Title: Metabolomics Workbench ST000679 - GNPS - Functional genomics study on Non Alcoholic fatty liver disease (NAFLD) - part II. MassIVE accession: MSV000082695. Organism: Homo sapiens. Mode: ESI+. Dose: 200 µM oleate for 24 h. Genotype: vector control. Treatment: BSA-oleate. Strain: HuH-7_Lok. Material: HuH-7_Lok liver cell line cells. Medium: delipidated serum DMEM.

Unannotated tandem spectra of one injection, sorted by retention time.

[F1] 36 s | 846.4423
strong (>30%): 415.212 432.239
medium (5-30%): 119.086 281.139 846.443

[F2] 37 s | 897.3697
strong (>30%): 453.167 483.168 897.374

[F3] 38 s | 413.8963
strong (>30%): 88.113 119.088 209.075 263.129 397.191
medium (5-30%): 133.065 134.068 135.080 147.083 331.161 353.963 379.196 379.269

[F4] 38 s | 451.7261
strong (>30%): 299.135 300.133 416.315 434.320
medium (5-30%): 134.074 195.130 299.147 398.322

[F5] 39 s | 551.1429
strong (>30%): 453.167
medium (5-30%): 551.144

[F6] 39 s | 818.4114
strong (>30%): 415.212 432.234 818.419
medium (5-30%): 119.085 387.186 404.208
weak (<5%): 281.138

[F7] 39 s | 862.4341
strong (>30%): 415.212 432.235 862.439
medium (5-30%): 119.085 281.137 297.133 431.205 448.232

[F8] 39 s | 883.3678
strong (>30%): 453.168
medium (5-30%): 469.163 883.365

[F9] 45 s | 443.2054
strong (>30%): 119.086 443.207
weak (<5%): 59.062 135.078 301.150 323.103 383.220

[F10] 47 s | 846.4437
strong (>30%): 415.211 432.238
medium (5-30%): 119.085 281.138 846.443

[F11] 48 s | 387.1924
strong (>30%): 314.124 331.131 370.186 387.195
medium (5-30%): 175.015 275.067 313.120
weak (<5%): 83.051 231.079

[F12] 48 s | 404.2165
strong (>30%): 331.131 387.194
medium (5-30%): 175.015 275.067

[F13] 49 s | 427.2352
strong (>30%): 427.236
medium (5-30%): 59.062
weak (<5%): 133.065 410.311

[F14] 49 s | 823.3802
strong (>30%): 437.194 823.380
medium (5-30%): 409.175 453.168 454.172 455.168

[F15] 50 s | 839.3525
strong (>30%): 425.148 453.167 839.358

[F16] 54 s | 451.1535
strong (>30%): 451.154
medium (5-30%): 434.180
weak (<5%): 59.062 119.085 120.091 175.015 237.221 317.116 331.134 339.029 353.214 377.101 380.313 387.191 391.155 391.176 391.237 392.177 393.200 395.095 398.318 406.156 415.325 433.168 433.226 433.272 433.350 434.339

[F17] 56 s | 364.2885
strong (>30%): 88.114 364.287
medium (5-30%): 329.181 347.217 347.239
weak (<5%): 91.052 151.094 197.194 329.259 347.284 347.309

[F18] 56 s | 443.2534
strong (>30%): 443.256
medium (5-30%): 59.063 119.086
weak (<5%): 120.089 129.056 135.080 147.120 263.136 264.142 301.148 309.136 323.223 398.191 398.214 441.713

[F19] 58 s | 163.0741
strong (>30%): 77.040 105.034 163.076
medium (5-30%): 51.027 120.083 145.065
weak (<5%): 107.051 131.078 145.007 146.100

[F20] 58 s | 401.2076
strong (>30%): 59.063 401.211
medium (5-30%): 88.113 133.068 234.122 341.094 345.127 365.283 383.290 383.322
weak (<5%): 89.115 119.083 133.102 134.071 135.118 159.121 170.104 173.097 177.127 187.108 187.147 188.116 213.171 233.112 233.121 240.132 255.209 296.964 311.231 319.107 338.174 344.132 344.146 345.141 384.197 384.309

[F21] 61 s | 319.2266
strong (>30%): 257.266 319.230
medium (5-30%): 119.086 161.093 236.174 240.991 256.264 266.254 277.217 284.269 301.214 301.281 301.296 302.236 302.279
weak (<5%): 88.076 102.094 133.103 147.113 273.224

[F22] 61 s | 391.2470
strong (>30%): 149.023 391.245
weak (<5%): 113.132 167.030 173.095 279.161 335.101

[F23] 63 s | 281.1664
strong (>30%): 149.022 150.025 151.027
medium (5-30%): 206.089 207.089 263.238 281.165
weak (<5%): 121.029 122.031

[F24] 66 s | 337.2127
strong (>30%): 59.062 337.215
medium (5-30%): 133.063 159.115 187.110 279.089
weak (<5%): 254.147 302.222

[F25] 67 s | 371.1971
strong (>30%): 59.063 371.198
medium (5-30%): 88.114 119.081 129.054 185.136 203.140 259.194 268.263 313.325 321.235 335.307 353.274
weak (<5%): 175.018 293.177 336.295 353.266

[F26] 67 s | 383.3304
strong (>30%): 383.330
medium (5-30%): 301.138
weak (<5%): 59.065 81.071 119.085 123.122 133.066 135.116 145.099 157.097 231.105 249.104 297.253 322.995 323.227

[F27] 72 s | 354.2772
strong (>30%): 88.112 337.282 354.275
medium (5-30%): 59.064 103.075 133.072 159.113 187.118 197.131 253.135 277.211 291.239 301.211 308.246 319.260 337.167 337.181 337.235 337.299
weak (<5%): 263.234 273.208 296.167 319.233 337.201

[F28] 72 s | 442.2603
strong (>30%): 397.200 442.258
medium (5-30%): 119.085 135.080 207.098 263.127 425.323
weak (<5%): 59.063

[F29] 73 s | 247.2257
strong (>30%): 89.058 107.068 230.146 247.224
medium (5-30%): 57.072 71.086 71.091 75.043 77.037 85.105 105.005 107.083 111.042 206.088 230.106

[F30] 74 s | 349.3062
strong (>30%): 59.063 349.305
medium (5-30%): 71.063 149.021 265.165 314.190 331.221
weak (<5%): 137.061 149.065 223.123 266.064 286.898 289.214 314.916 332.166

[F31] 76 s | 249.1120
strong (>30%): 133.064 249.110
medium (5-30%): 105.069 166.134 234.135
weak (<5%): 79.055 207.117 219.103

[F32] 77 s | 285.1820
strong (>30%): 285.179
medium (5-30%): 142.086 184.099 243.133 268.112
weak (<5%): 59.065 81.066 100.038 109.063 123.115 137.056 151.168 155.028 165.004 181.021 193.193 197.151 201.125 201.136 213.131 229.106 267.186 267.216 267.282 268.235

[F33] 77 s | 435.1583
strong (>30%): 435.158
medium (5-30%): 400.331 418.339
weak (<5%): 59.062 119.084 157.098 178.130 207.118 225.152 268.157 269.182 286.152 352.166 352.192 355.289 364.303 375.178 382.313 399.313 399.350 417.332 417.360 418.216

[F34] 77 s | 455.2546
strong (>30%): 59.063 455.255
medium (5-30%): 283.176 284.173 438.352
weak (<5%): 119.088 297.178 312.250 395.112 414.248 420.315 437.332 438.364

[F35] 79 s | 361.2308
strong (>30%): 361.233
medium (5-30%): 163.075 164.080 240.988 278.956 301.142
weak (<5%): 59.062 88.113 98.974 105.035 106.040 157.109 198.954 231.012 241.986 257.002 300.957 301.043 301.187 301.219 302.147 319.238 344.147 344.181

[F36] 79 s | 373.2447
strong (>30%): 373.250
medium (5-30%): 212.236 222.121 270.221 270.241 271.934 356.124
weak (<5%): 57.073 59.062 88.118 116.011 130.048 133.061 134.066 139.109 147.117 164.145 176.023 215.090 221.119 227.175 227.993 270.072 271.950 291.164 312.943 313.158 327.307 337.334 338.194 355.265 355.280 355.346 356.211 356.234 356.293

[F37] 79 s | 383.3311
strong (>30%): 301.142 383.329
medium (5-30%): 133.064 231.103 249.113 325.227
weak (<5%): 59.063 157.097 159.114 176.105 233.114 271.160 322.984 365.299 366.295

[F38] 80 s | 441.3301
strong (>30%): 441.334
medium (5-30%): 59.064 131.079 133.081 260.968 340.211 348.722 383.206 423.331 423.363 432.819
weak (<5%): 88.112 89.063 119.089 163.151 175.146 177.108 269.204 283.170 296.299 297.182 298.955 320.893 321.224 335.120 361.150 363.167 380.954 381.141 381.235 383.283 405.310 405.337 424.250 424.321 424.333

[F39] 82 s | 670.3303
strong (>30%): 635.287 653.301 670.326
medium (5-30%): 523.166 579.223 581.239 597.243

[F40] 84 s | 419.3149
strong (>30%): 419.312
medium (5-30%): 71.090 133.086 149.019 155.104 177.114 318.192 326.706 358.965 378.127 383.297 401.345 410.805 415.291
weak (<5%): 85.102 89.058 127.154 218.063 275.161 293.175 336.164 401.283
